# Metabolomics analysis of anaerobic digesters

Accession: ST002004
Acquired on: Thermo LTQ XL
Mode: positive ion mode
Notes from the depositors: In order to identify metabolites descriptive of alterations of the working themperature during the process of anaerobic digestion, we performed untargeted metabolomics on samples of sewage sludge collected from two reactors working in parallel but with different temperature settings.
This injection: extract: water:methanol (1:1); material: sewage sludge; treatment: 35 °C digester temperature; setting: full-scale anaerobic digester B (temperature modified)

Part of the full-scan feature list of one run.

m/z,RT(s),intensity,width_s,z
164.106,586,3.6e4,7,-
695.430,586,1.1e4,15,-
741.924,587,1.7e4,23,-
333.061,587,1.6e4,16,-
752.890,587,1.4e4,22,-
675.884,587,9.3e3,7,-
309.098,588,2.3e4,6,-
493.649,588,1.9e4,14,-
307.042,588,1.4e4,11,-
744.401,588,9.5e3,6,-
123.091,589,1.8e5,4,-
322.073,589,6.5e4,14,1
753.974,589,1.6e4,18,-
83.060,589,9.4e3,6,-
176.139,589,2.5e5,6,-
192.141,589,8.1e4,55,1
200.026,589,1.4e4,8,-
241.049,589,1.3e4,32,-
299.036,589,1.1e4,9,-
332.058,590,2.6e5,14,-
140.001,590,1.9e5,21,-
158.996,590,9.1e4,29,-
316.063,590,3.9e4,11,-
349.084,590,3.8e4,13,-
609.175,590,1.8e4,4,-
310.092,590,1.8e4,20,1
354.039,590,1.7e4,11,-
742.425,590,1.6e4,19,2
731.460,590,1.6e4,17,2
262.981,590,1.5e4,32,-
327.029,590,1.4e4,9,-
529.976,590,1.4e4,9,-
515.301,590,1.4e4,11,-
104.107,590,1.2e4,16,-
198.950,590,1.0e4,17,-
738.375,590,9.6e3,7,-
151.096,590,8.9e3,8,-
524.305,590,8.1e3,14,-
286.128,591,2.0e4,10,-
286.098,591,1.8e4,13,-
493.984,591,1.4e4,17,-
59.061,591,1.4e4,5,-
774.903,591,1.0e4,12,-
370.014,592,3.0e4,14,-
309.098,592,2.7e4,8,-
176.139,593,3.2e5,7,-
180.978,593,5.7e4,59,-
105.042,593,2.6e4,13,-
508.659,593,2.5e4,16,-
343.003,593,2.5e4,12,-
204.141,593,2.2e4,18,-
243.287,593,1.4e4,14,-
705.894,593,1.3e4,21,-
314.047,593,1.0e4,16,-
717.943,593,8.8e3,5,-
86.096,593,8.5e3,11,-
364.090,594,2.2e4,17,-
334.053,594,2.2e4,15,-
523.000,594,2.0e4,11,3
289.113,594,1.6e4,10,-
194.669,594,9.4e3,45,-
60.044,595,4.2e5,25,-
305.047,595,9.6e4,16,1
384.081,595,2.2e4,30,-
774.402,595,1.9e4,10,-
435.250,595,1.5e4,37,-
530.311,595,1.2e4,9,-
593.200,595,1.2e4,5,-
508.995,595,9.9e3,7,-
158.985,595,9.4e3,12,-
308.095,596,3.0e5,34,-
136.940,596,2.2e5,4,-
326.068,596,3.7e4,16,-
508.324,596,2.5e4,7,-
753.471,596,1.5e4,14,-
180.987,596,9.5e3,5,-
117.113,596,8.8e3,6,-
165.109,597,1.1e5,10,1
224.069,597,3.6e4,16,-
286.107,597,3.4e4,45,-
247.057,597,1.6e4,6,-
620.398,597,1.6e4,8,-
764.438,597,1.4e4,18,-
166.113,597,9.8e3,12,-
123.091,597,1.8e5,10,-
197.059,597,2.5e4,8,-
785.950,597,1.3e4,11,2
306.263,597,9.5e3,13,-
263.178,598,7.4e4,4,-
281.188,598,6.3e4,4,-
363.005,598,2.6e4,4,-
177.142,598,2.2e4,3,-
212.086,598,2.1e4,16,-
164.079,598,1.2e4,17,-
165.109,599,2.1e5,4,1
449.216,599,4.4e4,3,-
164.102,599,2.0e4,7,-
775.485,599,1.5e4,8,2
164.171,599,1.3e4,25,-
164.049,599,1.2e4,4,-
164.140,599,1.1e4,18,-
270.094,599,1.0e4,5,-
246.206,600,2.5e4,14,-
330.151,600,1.6e4,4,-
242.087,600,8.7e3,32,-
303.054,601,5.2e4,12,-
268.097,601,4.1e4,12,-
286.098,601,1.7e4,20,-
303.086,602,4.7e4,16,-
303.102,602,1.8e4,11,-
320.121,602,1.6e4,11,-
320.260,602,1.3e4,19,-
321.090,603,2.7e4,17,-
307.059,603,2.3e4,12,-
630.667,603,1.9e4,7,-
622.154,604,4.0e5,10,1
605.127,604,2.6e5,10,1
304.063,604,5.3e4,12,-
370.295,604,2.0e4,22,-
82.096,604,1.4e4,6,-
193.143,604,1.3e4,11,-
269.106,604,1.1e4,16,-
288.117,605,2.8e4,13,-
643.084,605,2.2e4,23,-
451.064,605,2.1e4,7,-
613.639,605,1.2e4,6,-
324.086,605,1.0e4,8,-
303.076,605,1.3e5,12,-
320.103,605,5.6e4,11,-
458.347,605,3.2e4,23,-
303.032,605,2.2e4,9,-
361.121,605,1.7e4,18,-
305.057,605,1.5e4,14,-
319.928,605,1.3e4,20,-
320.068,605,1.3e4,7,-
79.840,605,8.5e3,6,-
304.295,605,8.3e3,7,-
320.100,606,8.4e4,11,-
320.074,606,2.1e4,9,-
279.159,606,1.8e4,62,-
523.001,606,1.4e4,11,-
77.071,606,9.9e3,7,-
303.079,607,5.6e4,11,-
320.087,607,4.9e4,5,-
303.089,607,2.7e4,13,-
305.055,607,1.5e4,8,-
362.105,607,1.1e4,14,-
303.043,608,2.4e4,12,-
268.103,609,6.9e4,27,-
286.128,609,1.7e4,5,-
189.123,609,1.5e4,23,-
546.399,610,1.8e4,28,-
131.081,610,9.9e3,11,-
343.019,611,2.8e4,27,-
150.094,611,1.5e4,31,-
164.104,612,3.0e4,7,-
301.052,612,1.6e4,11,-
194.674,612,1.1e4,12,-
114.091,612,9.1e3,9,-
570.162,613,5.9e4,20,-
119.089,613,2.0e4,14,-
166.113,613,1.6e4,17,-
401.035,613,1.6e4,29,-
285.973,613,8.0e3,5,-
414.321,614,2.0e4,24,-
242.087,614,1.8e4,12,-
341.023,615,3.9e5,29,1
164.113,615,7.7e4,13,-
192.141,615,5.5e4,8,-
528.332,615,1.9e4,12,-
288.110,616,1.9e5,68,-
164.107,616,7.7e4,13,-
502.373,616,3.0e4,21,1
277.052,616,2.5e4,15,-
274.274,616,2.3e4,8,-
537.675,616,2.2e4,17,-
222.112,616,2.1e4,9,-
270.094,616,1.0e4,11,-
229.154,616,9.3e3,10,-
64.015,617,3.0e5,7,-
165.109,617,2.7e5,12,-
226.122,617,3.2e4,11,-
286.122,617,3.1e4,35,-
164.049,617,1.6e4,20,-
306.263,617,1.3e4,7,-
167.110,617,1.2e4,11,-
77.071,617,1.2e4,9,-
538.345,617,9.7e3,14,-
165.113,618,3.5e5,19,-
287.117,618,3.2e5,67,-
286.107,618,6.3e4,14,-
164.120,618,1.9e4,13,-
204.141,618,1.7e4,17,-
124.095,618,9.0e3,5,-
286.120,619,4.3e4,51,-
382.041,619,2.2e4,23,-
552.685,619,2.2e4,19,-
523.302,619,1.9e4,24,-
450.220,619,1.4e4,11,-
596.713,619,1.2e4,4,-
